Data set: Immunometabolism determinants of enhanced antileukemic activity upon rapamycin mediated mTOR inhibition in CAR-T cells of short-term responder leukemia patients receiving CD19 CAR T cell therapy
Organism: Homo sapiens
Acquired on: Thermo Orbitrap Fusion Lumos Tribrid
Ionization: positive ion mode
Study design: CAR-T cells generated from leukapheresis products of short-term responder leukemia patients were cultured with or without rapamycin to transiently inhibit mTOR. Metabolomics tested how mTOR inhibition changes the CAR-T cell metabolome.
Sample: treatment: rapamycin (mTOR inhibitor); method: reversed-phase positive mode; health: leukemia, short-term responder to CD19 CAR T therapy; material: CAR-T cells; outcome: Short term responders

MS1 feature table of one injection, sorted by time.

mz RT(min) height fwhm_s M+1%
461.361 15.69 8.3e5 10 -
481.241 15.69 8.0e5 15 -
149.132 15.69 7.7e5 66 -
417.210 15.69 7.3e5 9 -
451.378 15.69 7.0e5 6 -
528.462 15.69 6.9e5 4 -
283.190 15.69 6.7e5 24 -
423.199 15.69 6.5e5 19 -
365.157 15.69 6.5e5 5 -
552.338 15.69 6.0e5 7 -
630.192 15.69 5.7e5 4 -
450.270 15.70 1.8e6 49 -
193.122 15.70 1.5e6 141 -
436.400 15.70 1.4e6 5 -
457.350 15.70 1.2e6 7 -
462.306 15.70 1.2e6 45 -
480.426 15.70 1.1e6 5 -
439.271 15.70 6.2e5 10 -
111.044 15.70 6.0e5 15 -
1222.343 15.70 5.9e5 3 -
367.249 15.70 5.7e5 5 -
195.123 15.71 1.9e6 49 -
391.342 15.71 1.0e6 7 -
314.196 15.71 1.0e6 60 -
1003.286 15.71 6.2e5 16 -
194.118 15.71 5.9e5 9 -
508.275 15.71 4.9e5 5 -
364.342 15.72 1.5e6 7 -
177.127 15.72 1.4e6 101 -
418.280 15.72 1.2e6 57 -
316.176 15.72 1.1e6 97 -
484.436 15.72 1.0e6 16 -
434.239 15.72 1.0e6 60 -
383.243 15.72 9.7e5 76 -
369.298 15.72 6.7e5 7 -
315.180 15.72 6.5e5 98 -
480.317 15.72 5.8e5 16 -
456.405 15.73 1.3e6 11 -
430.280 15.73 8.6e5 44 -
302.160 15.73 7.8e5 51 -
539.283 15.73 7.7e5 11 -
279.232 15.73 7.3e5 32 -
161.132 15.73 7.0e5 37 -
151.075 15.73 6.7e5 99 -
467.302 15.73 6.3e5 5 -
180.102 15.73 6.3e5 14 -
420.223 15.73 5.6e5 4 -
757.558 15.74 6.0e5 8 -
138.995 15.74 5.6e5 7 -
122.101 15.75 1.4e6 12 -
151.087 15.75 1.1e6 100 -
225.061 15.75 9.7e5 4 -
365.235 15.75 9.1e5 56 -
249.058 15.75 7.5e5 3 -
465.394 15.75 7.0e5 10 -
286.201 15.75 6.7e5 47 -
358.259 15.75 6.7e5 23 -
503.107 15.76 1.5e6 4 -
308.026 15.76 1.5e6 4 -
281.051 15.76 1.5e6 5 -
322.078 15.76 1.3e6 4 -
224.063 15.76 1.2e6 4 -
373.080 15.76 1.1e6 5 -
225.043 15.76 6.2e5 3 -
393.267 15.76 6.0e5 6 -
203.220 15.76 5.8e5 19 -
170.117 15.76 4.7e5 7 -
422.275 15.77 1.7e6 54 -
429.089 15.77 1.3e6 6 -
852.234 15.77 1.2e6 7 84
225.112 15.77 9.0e5 136 -
482.421 15.77 7.9e5 14 -
481.279 15.77 7.2e5 3 -
165.113 15.77 6.8e5 4 -
492.317 15.77 5.9e5 31 -
342.227 15.77 5.4e5 5 -
265.180 15.77 5.0e5 7 -
536.307 15.77 4.7e5 10 -
522.327 15.78 7.3e5 54 -
554.478 15.78 7.3e5 16 -
777.232 15.78 6.1e5 4 -
272.186 15.78 6.1e5 14 -
446.239 15.78 5.4e5 4 -
390.285 15.78 5.2e5 25 -
287.149 15.78 5.2e5 11 -
358.222 15.80 1.4e6 57 -
255.196 15.80 9.0e5 85 -
338.217 15.80 8.8e5 60 -
496.312 15.80 6.2e5 8 -
393.229 15.80 5.7e5 11 -
495.257 15.80 5.7e5 14 -
453.248 15.80 5.6e5 4 -
414.249 15.80 5.2e5 5 -
384.347 15.80 4.9e5 4 -
390.212 15.80 1.3e6 97 -
466.265 15.80 1.1e6 92 -
366.249 15.80 1.1e6 67 -
359.206 15.80 6.3e5 5 -
400.269 15.80 5.4e5 8 -
191.143 15.80 4.1e5 10 -
524.306 15.82 8.5e5 4 -
480.280 15.82 8.0e5 62 -
400.233 15.82 6.6e5 16 -
374.290 15.82 5.8e5 6 -
468.280 15.82 4.5e5 4 -
374.254 15.83 1.6e6 60 -
197.154 15.83 5.8e5 4 -
1220.345 15.83 5.3e5 2 -
263.164 15.83 5.3e5 5 -
122.101 15.84 1.1e6 12 -
336.238 15.84 1.0e6 57 -
726.486 15.84 8.0e5 5 -
407.352 15.84 6.1e5 4 -
522.291 15.84 5.3e5 7 -
393.373 15.85 1.5e6 7 -
490.301 15.85 9.5e5 82 -
528.462 15.85 5.4e5 9 -
137.132 15.85 5.1e5 6 -
463.415 15.85 4.7e5 7 -
573.289 15.85 4.6e5 4 -
133.101 15.86 9.1e5 164 -
165.113 15.87 1.2e6 5 -
343.211 15.87 5.5e5 17 -
417.210 15.87 5.2e5 4 -
330.228 15.88 1.3e6 62 -
344.243 15.88 1.1e6 67 -
249.149 15.88 8.5e5 86 -
185.117 15.88 5.8e5 9 -
433.366 15.88 4.9e5 4 -
155.070 15.88 4.7e5 7 -
448.291 15.90 1.7e6 58 -
954.300 15.90 7.4e5 11 -
194.118 15.90 7.0e5 16 -
452.286 15.90 6.4e5 24 -
241.144 15.91 1.2e6 80 -
304.212 15.91 1.2e6 59 -
446.239 15.91 6.2e5 10 -
461.400 15.91 4.7e5 5 -
271.154 15.91 1.4e6 102 -
444.405 15.91 1.2e6 10 -
290.197 15.91 1.2e6 41 -
700.374 15.91 1.2e6 4 -
353.234 15.91 1.1e6 62 -
728.405 15.91 8.6e5 2 -
748.527 15.91 8.4e5 13 -
376.269 15.91 7.9e5 14 -
444.260 15.91 7.9e5 3 -
147.117 15.91 7.8e5 62 -
767.541 15.91 7.4e5 22 -
402.285 15.91 7.0e5 33 -
518.333 15.91 7.0e5 30 -
372.274 15.91 6.7e5 32 -
339.217 15.91 6.3e5 7 -
395.244 15.91 6.2e5 4 -
228.196 15.91 5.7e5 5 -
226.180 15.91 5.7e5 4 -
427.270 15.91 5.5e5 4 -
512.306 15.91 5.4e5 5 -
456.280 15.91 5.1e5 20 -
244.191 15.91 4.8e5 5 -
285.132 15.91 4.3e5 5 -
318.228 15.92 1.1e6 58 -
269.175 15.92 1.1e6 68 -
454.426 15.92 9.9e5 7 -
477.467 15.92 8.2e5 6 -
427.397 15.92 7.0e5 8 -
158.154 15.92 6.3e5 14 -
416.228 15.92 6.3e5 11 -
340.196 15.92 5.7e5 16 -
354.285 15.92 5.4e5 7 -
953.301 15.93 1.1e6 15 -
952.301 15.93 9.4e5 12 -
262.165 15.93 8.6e5 105 -
337.203 15.93 7.4e5 19 -
283.190 15.93 6.8e5 33 -
351.326 15.93 6.4e5 9 -
757.558 15.93 4.7e5 5 -
386.217 15.93 4.1e5 4 -
421.262 15.94 8.7e5 39 -
444.296 15.94 8.4e5 56 -
852.249 15.94 7.5e5 6 -
335.221 15.94 6.7e5 10 -
342.300 15.94 5.3e5 17 -
520.349 15.94 5.3e5 3 -
629.195 15.94 5.1e5 8 -
378.249 15.95 1.6e6 64 -
504.319 15.95 1.2e6 16 -
391.357 15.95 1.0e6 17 -
498.452 15.95 9.4e5 19 -
427.194 15.95 5.9e5 8 -
449.399 15.95 5.9e5 10 -
359.206 15.95 5.2e5 5 -
706.192 15.96 1.9e6 5 -
115.075 15.96 1.7e6 147 -
929.266 15.96 1.1e6 12 -
1221.346 15.96 6.8e5 10 -
417.373 15.96 6.7e5 4 -
435.384 15.96 6.3e5 10 -
368.228 15.96 6.2e5 5 -
453.248 15.96 5.5e5 5 -
185.117 15.96 5.4e5 7 -
278.160 15.97 1.2e6 36 -
181.122 15.97 1.2e6 139 -
214.253 15.97 8.5e5 76 -
347.226 15.97 7.9e5 32 -
475.376 15.97 6.3e5 7 -
794.569 15.97 6.3e5 12 -
424.415 15.97 6.0e5 3 -
464.249 15.97 5.6e5 21 -
423.275 15.97 5.4e5 3 -
171.149 15.97 5.2e5 13 -
374.217 15.98 1.6e6 76 -
478.301 15.98 1.4e6 60 -
396.223 15.98 1.4e6 21 -
408.223 15.98 1.3e6 93 -
482.296 15.98 1.0e6 56 -
181.086 15.98 7.6e5 24 -
481.280 15.98 6.7e5 8 -
522.292 15.98 6.2e5 5 -
732.224 15.98 6.0e5 3 -
276.144 15.98 5.9e5 7 -
479.409 15.98 5.7e5 4 -
313.201 15.98 5.5e5 8 -
285.170 15.99 1.3e6 75 -
464.285 15.99 1.3e6 65 -
332.243 15.99 9.0e5 52 -
286.165 15.99 8.6e5 69 -
506.332 15.99 8.2e5 46 -
175.112 15.99 7.3e5 36 -
511.251 15.99 6.9e5 10 -
477.230 15.99 6.8e5 7 -
370.368 15.99 5.9e5 6 -
406.207 15.99 5.6e5 4 -
499.289 15.99 5.4e5 14 -
278.175 15.99 4.9e5 7 -
406.244 16.00 1.8e6 73 -
141.091 16.00 1.7e6 137 -
394.244 16.00 1.4e6 84 -
388.269 16.00 1.4e6 58 -
344.207 16.00 1.1e6 57 -
424.254 16.00 9.3e5 67 -
376.196 16.00 9.0e5 78 -
267.121 16.00 9.0e5 16 -
362.254 16.00 8.5e5 60 -
301.165 16.00 7.7e5 70 -
372.238 16.00 7.4e5 23 -
235.169 16.00 6.5e5 25 -
277.180 16.00 6.0e5 11 -
536.343 16.00 5.6e5 7 -
387.237 16.00 4.6e5 5 -
378.212 16.01 1.8e6 98 35
135.117 16.01 1.2e6 72 -
541.299 16.01 8.4e5 11 -
598.505 16.01 8.1e5 22 -
539.283 16.01 7.0e5 9 -
349.201 16.01 6.2e5 7 -
316.249 16.01 5.4e5 6 -
523.290 16.01 5.4e5 8 -
372.202 16.01 5.2e5 6 -
284.186 16.01 5.1e5 10 -
364.197 16.02 9.4e5 93 -
400.269 16.02 6.7e5 4 -
417.210 16.02 5.5e5 6 -
332.170 16.03 1.1e6 76 -
180.102 16.03 8.6e5 21 -
488.322 16.03 8.6e5 11 -
257.138 16.03 7.8e5 105 -
363.220 16.03 7.1e5 16 -
453.210 16.03 6.6e5 19 -
439.194 16.03 6.4e5 8 -
223.170 16.03 5.4e5 8 -
153.055 16.03 5.0e5 7 -
288.181 16.04 1.9e6 86 -
654.332 16.04 1.8e6 4 -
222.149 16.04 1.2e6 76 -
637.306 16.04 1.0e6 4 -
152.107 16.04 9.1e5 96 -
465.247 16.04 5.8e5 7 -
573.289 16.04 4.3e5 4 -
426.234 16.04 4.3e5 10 -
450.379 16.05 2.0e6 4 33
136.112 16.05 1.7e6 92 -
304.176 16.05 1.6e6 96 -
426.270 16.05 1.1e6 44 -
126.102 16.05 9.3e5 4 -
381.228 16.05 9.2e5 97 -
320.171 16.05 8.6e5 61 -
542.478 16.05 8.1e5 51 -
427.270 16.05 6.6e5 5 -
458.275 16.05 6.4e5 23 -
407.244 16.05 5.9e5 14 -
470.260 16.05 5.4e5 3 -
473.281 16.06 1.9e6 5 -
341.305 16.06 1.4e6 4 -
253.180 16.06 1.4e6 22 -
165.113 16.06 9.0e5 14 -
384.347 16.06 6.0e5 6 -
552.338 16.06 5.9e5 10 -
170.118 16.06 5.4e5 8 -
515.283 16.06 5.1e5 5 -
460.254 16.06 5.0e5 5 -
123.093 16.07 5.8e5 12 -
270.279 16.07 5.0e5 6 -
460.291 16.08 1.2e6 68 -
330.191 16.08 1.1e6 59 -
393.266 16.08 7.0e5 8 -
287.148 16.08 6.4e5 18 -
537.488 16.08 6.2e5 5 -
313.201 16.08 5.9e5 9 -
524.307 16.08 5.2e5 5 -
528.499 16.08 5.0e5 5 -
276.144 16.08 4.8e5 4 -
766.538 16.09 1.2e6 54 -
446.275 16.09 1.1e6 26 -
416.265 16.09 1.1e6 54 -
492.280 16.09 9.3e5 71 -
510.488 16.09 9.0e5 21 -
446.311 16.09 8.6e5 48 -
463.415 16.09 7.2e5 25 -
377.236 16.09 6.3e5 3 -
343.211 16.09 6.2e5 13 -
366.212 16.09 5.7e5 24 -
524.467 16.09 5.3e5 8 -
610.184 16.10 8.9e5 12 -
471.220 16.10 7.5e5 17 -
149.132 16.10 6.2e5 11 -
480.281 16.10 6.1e5 15 -
532.312 16.10 5.4e5 10 -
416.228 16.10 5.3e5 11 -
239.128 16.11 1.5e6 60 -
421.368 16.11 1.4e6 17 -
471.105 16.11 1.0e6 4 -
432.296 16.11 9.9e5 68 -
703.215 16.11 8.9e5 24 -
473.103 16.11 6.3e5 3 -
400.269 16.11 6.1e5 5 -
548.307 16.11 5.5e5 4 -
467.301 16.11 5.0e5 6 -
492.317 16.12 7.4e5 11 -
1223.341 16.12 6.2e5 15 -
536.343 16.12 6.2e5 5 -
203.220 16.12 6.1e5 10 -
526.431 16.12 5.6e5 9 -
391.357 16.12 4.5e5 2 -
406.207 16.12 4.3e5 4 -
150.091 16.13 1.9e6 102 -
102.128 16.13 1.5e6 83 -
179.143 16.13 6.5e5 23 -
250.144 16.13 5.5e5 6 -
393.230 16.13 5.1e5 6 -
170.154 16.13 4.9e5 7 -
496.437 16.13 4.7e5 4 -
299.186 16.14 6.9e5 31 -
165.127 16.14 5.8e5 17 -
852.250 16.14 5.7e5 12 -
386.290 16.14 5.3e5 5 -
374.290 16.14 5.0e5 4 -
426.395 16.15 1.9e6 7 30
437.435 16.15 1.3e6 7 -
151.112 16.15 1.2e6 158 -
406.280 16.15 8.6e5 63 -
514.447 16.15 8.1e5 14 -
554.478 16.15 7.6e5 13 -
223.169 16.15 6.7e5 9 -
302.160 16.15 6.2e5 27 -
111.044 16.15 5.4e5 11 -
262.180 16.15 4.4e5 4 -
267.159 16.16 1.9e6 122 -
167.107 16.16 1.5e6 109 -
405.373 16.16 1.5e6 5 -
251.164 16.16 1.4e6 39 -
255.159 16.16 1.3e6 113 -
197.117 16.16 1.2e6 81 -
512.307 16.16 9.5e5 17 -
149.096 16.16 8.8e5 124 -
285.132 16.16 8.2e5 5 -
221.154 16.16 7.3e5 51 -
505.462 16.16 7.1e5 11 -
681.485 16.16 6.9e5 26 -
525.305 16.16 6.9e5 14 -
335.221 16.16 6.7e5 5 -
550.323 16.16 6.6e5 58 -
415.232 16.16 6.3e5 6 -
167.070 16.16 6.2e5 7 -
340.196 16.16 5.9e5 10 -
185.117 16.16 5.9e5 10 -
265.180 16.16 5.8e5 5 -
166.086 16.16 5.3e5 9 -
414.249 16.16 5.0e5 6 -
158.154 16.16 4.9e5 14 -
322.186 16.17 1.7e6 100 -
300.181 16.17 1.5e6 62 -
445.366 16.17 9.9e5 10 -
256.154 16.17 9.2e5 113 -
157.086 16.17 7.9e5 27 -
327.217 16.17 7.4e5 79 -
851.252 16.17 7.0e5 17 -
248.170 16.17 6.2e5 7 -
153.055 16.17 4.7e5 5 -
383.243 16.18 7.5e5 4 -
